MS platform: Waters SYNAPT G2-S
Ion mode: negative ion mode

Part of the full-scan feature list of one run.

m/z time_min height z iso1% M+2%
380.148 3.55 1.8e2 - - -
600.340 3.55 1.7e2 - - -
338.202 3.55 1.7e2 - - -
308.192 3.55 1.6e2 - - -
215.134 3.55 1.6e2 - - -
281.139 3.55 1.5e2 - - -
344.127 3.60 2.7e2 - - -
282.250 3.60 2.6e2 - - -
395.232 3.60 2.6e2 - - -
249.117 3.60 2.5e2 - - -
256.237 3.60 2.4e2 - - -
669.410 3.60 2.4e2 - - -
341.262 3.60 2.4e2 - - -
569.267 3.60 2.3e2 - - -
201.119 3.60 2.2e2 - - -
236.911 3.60 2.2e2 - - -
336.225 3.60 2.0e2 - - -
311.145 3.60 1.6e2 - - -
298.243 3.60 1.5e2 - - -
349.232 3.65 2.9e2 - - -
381.179 3.65 2.9e2 - - -
468.196 3.65 2.9e2 - - -
371.233 3.65 2.9e2 - - -
443.284 3.65 2.7e2 - - -
424.160 3.65 2.6e2 - - -
156.990 3.65 2.3e2 - - -
391.239 3.65 2.2e2 - - -
365.227 3.65 2.0e2 - - -
369.168 3.65 1.8e2 - - -
277.180 3.65 1.8e2 - - -
310.922 3.65 1.7e2 - - -
942.562 3.70 2.4e2 - - -
379.170 3.70 2.2e2 - - -
659.358 3.70 2.2e2 - - -
365.140 3.70 2.0e2 - - -
327.252 3.70 2.0e2 - - -
339.246 3.70 2.0e2 - - -
237.081 3.70 1.9e2 - - -
433.315 3.70 1.8e2 - - -
409.134 3.70 1.5e2 - - -
162.028 3.70 1.4e2 - - -
135.055 3.70 1.2e2 - - -
349.196 3.75 2.9e2 - - -
942.562 3.75 2.8e2 - - -
441.183 3.75 2.7e2 - - -
286.143 3.75 2.2e2 - - -
287.148 3.75 2.2e2 - - -
285.131 3.75 2.2e2 - - -
331.116 3.75 1.8e2 - - -
393.217 3.75 1.8e2 - - -
243.180 3.75 1.7e2 - - -
410.158 3.75 1.6e2 - - -
84.951 3.75 1.6e2 - - -
238.933 3.75 1.1e2 - - -
253.146 3.80 2.8e2 - - -
367.204 3.80 2.4e2 - - -
461.138 3.80 2.4e2 - - -
219.107 3.80 2.3e2 - - -
377.074 3.80 2.3e2 - - -
322.208 3.80 2.3e2 - - -
585.329 3.80 2.3e2 - - -
310.924 3.80 2.2e2 - - -
146.995 3.80 1.9e2 - - -
368.225 3.80 1.8e2 - - -
295.179 3.80 1.8e2 - - -
117.939 3.80 1.7e2 - - -
369.162 3.85 2.9e2 - - -
967.579 3.85 2.6e2 - - -
113.937 3.85 2.2e2 - - -
441.170 3.85 2.0e2 - - -
386.182 3.85 1.7e2 - - -
520.353 3.85 1.6e2 - - -
315.190 3.85 1.5e2 - - -
394.162 3.93 2.6e2 - - -
313.197 3.93 2.4e2 - - -
441.281 3.93 2.3e2 - - -
210.046 3.93 1.9e2 - - -
459.304 3.93 1.8e2 - - -
138.112 3.93 1.8e2 - - -
497.308 3.93 1.8e2 - - -
134.057 3.93 1.8e2 - - -
86.998 3.93 1.7e2 - - -
340.994 3.93 1.6e2 - - -
397.145 3.93 1.6e2 - - -
251.020 3.93 1.4e2 - - -
200.864 3.93 1.3e2 - - -
499.338 3.98 3.0e2 - - -
1065.554 3.98 2.8e2 - - -
311.218 3.98 2.6e2 - - -
485.323 3.98 2.5e2 - - -
612.274 3.98 2.5e2 - - -
474.263 3.98 2.4e2 - - -
1031.485 3.98 2.2e2 - - -
156.903 3.98 2.2e2 - - -
435.263 3.98 2.1e2 - - -
237.114 3.98 2.1e2 - - -
235.067 3.98 2.0e2 - - -
293.137 3.98 1.9e2 - - -
323.215 3.98 1.9e2 - - -
290.142 3.98 1.8e2 - - -
142.990 3.98 1.7e2 - - -
398.217 3.98 1.6e2 - - -
817.446 3.98 1.5e2 - - -
263.166 3.98 1.2e2 - - -
343.204 4.03 3.0e2 - - -
167.115 4.03 2.8e2 - - -
279.231 4.03 2.8e2 - - -
245.087 4.03 2.5e2 - - -
350.118 4.03 2.3e2 - - -
328.179 4.03 2.3e2 - - -
300.260 4.03 2.2e2 - - -
309.202 4.03 2.1e2 - - -
212.916 4.03 2.0e2 - - -
467.285 4.03 1.8e2 - - -
354.210 4.03 1.8e2 - - -
196.990 4.03 1.7e2 - - -
485.325 4.08 2.7e2 - - -
353.154 4.08 2.6e2 - - -
377.150 4.08 2.4e2 - - -
478.306 4.08 2.0e2 - - -
285.241 4.08 1.9e2 - - -
337.229 4.08 1.8e2 - - -
93.046 4.08 1.6e2 - - -
355.276 4.08 1.6e2 - - -
411.166 4.08 1.5e2 - - -
293.209 4.08 1.5e2 - - -
325.137 4.08 1.3e2 - - -
365.189 4.13 2.8e2 - - -
463.288 4.13 2.5e2 - - -
327.211 4.13 1.8e2 - - -
200.970 4.13 1.7e2 - - -
365.145 4.13 1.7e2 - - -
485.196 4.13 1.3e2 - - -
256.237 4.18 3.1e2 - - -
270.208 4.18 2.7e2 - - -
145.940 4.18 2.5e2 - - -
337.161 4.18 2.5e2 - - -
208.992 4.18 2.5e2 - - -
473.285 4.18 2.4e2 - - -
449.276 4.18 2.3e2 - - -
354.138 4.18 2.1e2 - - -
263.077 4.18 1.6e2 - - -
669.417 4.18 1.6e2 - - -
505.329 4.23 3.0e2 - - -
230.989 4.23 2.9e2 - - -
258.057 4.23 2.7e2 - - -
323.183 4.23 2.4e2 - - -
171.074 4.23 2.0e2 - - -
253.083 4.23 1.7e2 - - -
267.158 4.28 3.0e2 - - -
263.132 4.28 2.4e2 - - -
297.017 4.28 2.0e2 - - -
229.093 4.28 2.0e2 - - -
351.243 4.28 1.9e2 - - -
257.213 4.28 1.7e2 - - -
217.114 4.28 1.6e2 - - -
413.219 4.28 1.6e2 - - -
251.132 4.28 1.5e2 - - -
183.110 4.28 1.4e2 - - -
215.170 4.28 1.3e2 - - -
653.419 4.28 1.1e2 - - -
519.342 4.33 2.8e2 - - -
250.146 4.33 2.6e2 - - -
336.221 4.33 1.9e2 - - -
487.272 4.33 1.7e2 - - -
440.206 4.33 1.6e2 - - -
943.564 4.33 1.6e2 - - -
253.077 4.33 1.4e2 - - -
345.131 4.33 1.2e2 - - -
491.333 4.41 3.0e2 - - -
144.933 4.41 2.9e2 - - -
313.170 4.41 2.8e2 - - -
337.232 4.41 2.2e2 - - -
409.130 4.41 1.9e2 - - -
290.137 4.41 1.8e2 - - -
165.029 4.46 2.4e2 - - -
1031.485 4.46 2.4e2 - - -
413.178 4.46 2.4e2 - - -
613.356 4.46 2.0e2 - - -
200.021 4.46 2.0e2 - - -
274.980 4.46 1.8e2 - - -
557.300 4.46 1.7e2 - - -
196.067 4.46 1.7e2 - - -
725.455 4.46 1.6e2 - - -
243.161 4.46 1.5e2 - - -
323.147 4.46 1.4e2 - - -
267.232 4.46 1.3e2 - - -
301.161 4.46 1.3e2 - - -
399.171 4.46 1.2e2 - - -
342.198 4.51 2.5e2 - - -
178.955 4.51 2.3e2 - - -
367.276 4.51 2.0e2 - - -
158.901 4.51 1.7e2 - - -
323.215 4.51 1.7e2 - - -
338.200 4.51 1.6e2 - - -
835.418 4.51 1.6e2 - - -
331.114 4.51 1.6e2 - - -
407.195 4.51 1.4e2 - - -
308.147 4.51 1.3e2 - - -
161.902 4.51 1.2e2 - - -
382.170 4.56 2.9e2 - - -
310.924 4.56 2.4e2 - - -
295.175 4.56 2.2e2 - - -
193.095 4.56 2.0e2 - - -
269.249 4.56 2.0e2 - - -
402.148 4.56 1.9e2 - - -
410.162 4.56 1.8e2 - - -
258.052 4.56 1.8e2 - - -
152.044 4.56 1.6e2 - - -
281.104 4.56 1.4e2 - - -
582.946 4.56 1.2e2 - - -
323.160 4.61 2.2e2 - - -
171.111 4.61 2.0e2 - - -
378.146 4.61 1.8e2 - - -
635.370 4.61 1.6e2 - - -
270.988 4.61 1.4e2 - - -
378.907 4.61 1.3e2 - - -
100.938 4.66 3.0e2 - - -
310.144 4.66 2.2e2 - - -
492.334 4.66 1.9e2 - - -
516.306 4.66 1.8e2 - - -
395.159 4.66 1.6e2 - - -
612.355 4.66 1.5e2 - - -
435.258 4.66 1.3e2 - - -
157.939 4.72 2.0e2 - - -
225.153 4.72 1.8e2 - - -
168.038 4.72 1.7e2 - - -
599.341 4.72 1.4e2 - - -
506.312 4.72 1.4e2 - - -
145.059 4.72 1.4e2 - - -
185.018 4.72 1.3e2 - - -
658.355 4.77 2.6e2 - - -
118.977 4.77 2.3e2 - - -
383.304 4.77 2.0e2 - - -
348.950 4.77 1.9e2 - - -
138.113 4.77 1.7e2 - - -
395.303 4.77 1.7e2 - - -
401.112 4.77 1.7e2 - - -
295.154 4.77 1.6e2 - - -
102.968 4.77 1.5e2 - - -
527.289 4.77 1.4e2 - - -
281.174 4.82 2.3e2 - - -
299.183 4.82 2.0e2 - - -
151.049 4.82 1.8e2 - - -
323.117 4.82 1.8e2 - - -
117.930 4.82 1.8e2 - - -
571.315 4.82 1.6e2 - - -
86.998 4.82 1.5e2 - - -
159.074 4.82 1.5e2 - - -
534.358 4.82 1.4e2 - - -
257.140 4.82 1.3e2 - - -
253.183 4.82 1.3e2 - - -
519.345 4.89 2.4e2 - - -
1017.568 4.89 2.1e2 - - -
199.104 4.89 2.0e2 - - -
327.256 4.89 1.8e2 - - -
726.333 4.89 1.6e2 - - -
367.166 4.89 1.5e2 - - -
451.194 4.89 1.3e2 - - -
209.088 4.95 2.2e2 - - -
411.203 4.95 1.9e2 - - -
142.990 4.95 1.7e2 - - -
84.950 4.95 1.7e2 - - -
225.115 4.95 1.6e2 - - -
135.055 4.95 1.5e2 - - -
385.151 4.95 1.5e2 - - -
565.290 4.95 1.4e2 - - -
215.134 4.95 1.3e2 - - -
251.060 4.95 1.2e2 - - -
533.356 5.00 2.7e2 - - -
463.289 5.00 2.4e2 - - -
239.069 5.00 2.2e2 - - -
196.068 5.00 2.1e2 - - -
186.120 5.00 1.9e2 - - -
211.139 5.00 1.8e2 - - -
166.933 5.00 1.8e2 - - -
469.199 5.00 1.8e2 - - -
243.198 5.00 1.6e2 - - -
429.136 5.00 1.4e2 - - -
347.110 5.00 1.4e2 - - -
207.046 5.05 2.5e2 - - -
287.221 5.05 2.4e2 - - -
316.941 5.05 2.3e2 - - -
503.294 5.05 2.1e2 - - -
365.225 5.05 2.1e2 - - -
235.929 5.05 1.9e2 - - -
249.034 5.05 1.8e2 - - -
380.151 5.05 1.6e2 - - -
187.140 5.05 1.6e2 - - -
368.229 5.05 1.4e2 - - -
200.969 5.05 1.4e2 - - -
117.938 5.10 2.1e2 - - -
485.255 5.10 1.7e2 - - -
383.140 5.10 1.7e2 - - -
339.168 5.10 1.6e2 - - -
182.880 5.10 1.5e2 - - -
243.182 5.10 1.5e2 - - -
333.201 5.10 1.4e2 - - -
297.166 5.10 1.4e2 - - -
377.074 5.10 1.4e2 - - -
377.149 5.15 2.6e2 - - -
281.140 5.15 2.3e2 - - -
473.290 5.15 2.2e2 - - -
131.002 5.15 1.7e2 - - -
179.043 5.15 1.6e2 - - -
171.111 5.15 1.6e2 - - -
290.140 5.15 1.5e2 - - -
510.287 5.15 1.5e2 - - -
209.052 5.15 1.5e2 - - -
516.306 5.15 1.3e2 - - -
287.148 5.15 1.3e2 - - -
399.171 5.15 1.3e2 - - -
159.902 5.20 2.5e2 - - -
409.295 5.20 2.2e2 - - -
113.937 5.20 1.9e2 - - -
313.195 5.20 1.8e2 - - -
237.115 5.20 1.6e2 - - -
280.965 5.20 1.6e2 - - -
409.174 5.20 1.5e2 - - -
627.417 5.20 1.5e2 - - -
367.274 5.20 1.2e2 - - -
181.017 5.25 3.0e2 - - -
160.984 5.25 2.2e2 - - -
251.132 5.25 1.8e2 - - -
228.165 5.25 1.6e2 - - -
571.314 5.25 1.5e2 - - -
354.196 5.25 1.5e2 - - -
968.580 5.25 1.4e2 - - -
724.455 5.30 3.1e2 1 42 -
313.100 5.30 2.8e2 - - -
395.234 5.30 2.3e2 - - -
338.118 5.30 1.4e2 - - -
298.953 5.30 1.3e2 - - -
258.055 5.38 2.9e2 - - -
475.152 5.38 2.8e2 - - -
411.333 5.38 2.4e2 - - -
328.177 5.43 2.0e2 - - -
86.998 5.43 1.7e2 - - -
193.095 5.43 1.6e2 - - -
439.251 5.43 1.3e2 - - -
217.053 5.48 1.9e2 - - -
241.047 5.53 2.7e2 - - -
424.159 5.53 2.0e2 - - -
410.160 5.53 1.7e2 - - -
301.161 5.53 1.5e2 - - -
466.287 5.58 2.3e2 - - -
200.969 5.58 1.8e2 - - -
461.138 5.58 1.8e2 - - -
162.028 5.58 1.7e2 - - -
415.304 5.58 1.6e2 - - -
263.131 5.58 1.5e2 - - -
166.933 5.58 1.5e2 - - -
138.113 5.58 1.5e2 - - -
285.241 5.58 1.5e2 - - -
383.341 5.63 2.8e2 - - -
261.038 5.63 2.4e2 - - -
267.197 5.63 2.0e2 - - -
599.344 5.63 2.0e2 - - -
336.222 5.63 1.8e2 - - -
485.255 5.63 1.7e2 - - -
176.968 5.63 1.7e2 - - -
239.096 5.63 1.6e2 - - -
513.284 5.63 1.3e2 - - -
238.075 5.68 2.3e2 - - -
223.011 5.68 2.2e2 - - -
286.143 5.68 2.1e2 - - -
387.102 5.68 2.1e2 - - -
455.121 5.68 1.5e2 - - -
295.173 5.68 1.4e2 - - -
323.149 5.68 1.4e2 - - -
253.083 5.68 1.2e2 - - -
313.169 5.73 2.5e2 - - -
401.110 5.73 1.9e2 - - -
350.116 5.73 1.6e2 - - -
164.903 5.73 1.4e2 - - -
281.102 5.73 1.4e2 - - -
185.125 5.73 1.2e2 - - -
380.151 5.78 2.1e2 - - -
293.137 5.78 1.9e2 - - -
279.124 5.78 1.8e2 - - -
240.029 5.78 1.7e2 - - -
377.147 5.78 1.6e2 - - -
469.136 5.78 1.6e2 - - -
409.171 5.78 1.6e2 - - -
571.307 5.78 1.4e2 - - -
355.240 5.78 1.2e2 - - -
788.914 5.86 3.0e2 - - -
554.226 5.86 2.3e2 - - -
269.139 5.86 2.1e2 - - -
231.103 5.86 2.0e2 - - -
211.139 5.86 1.9e2 - - -
499.339 5.86 1.8e2 - - -
208.030 5.86 1.8e2 - - -
93.046 5.86 1.6e2 - - -
225.117 5.86 1.3e2 - - -
377.151 5.91 2.2e2 - - -
146.995 5.91 1.5e2 - - -
503.294 5.91 1.4e2 - - -
225.154 5.96 2.7e2 - - -
313.197 5.96 2.2e2 - - -
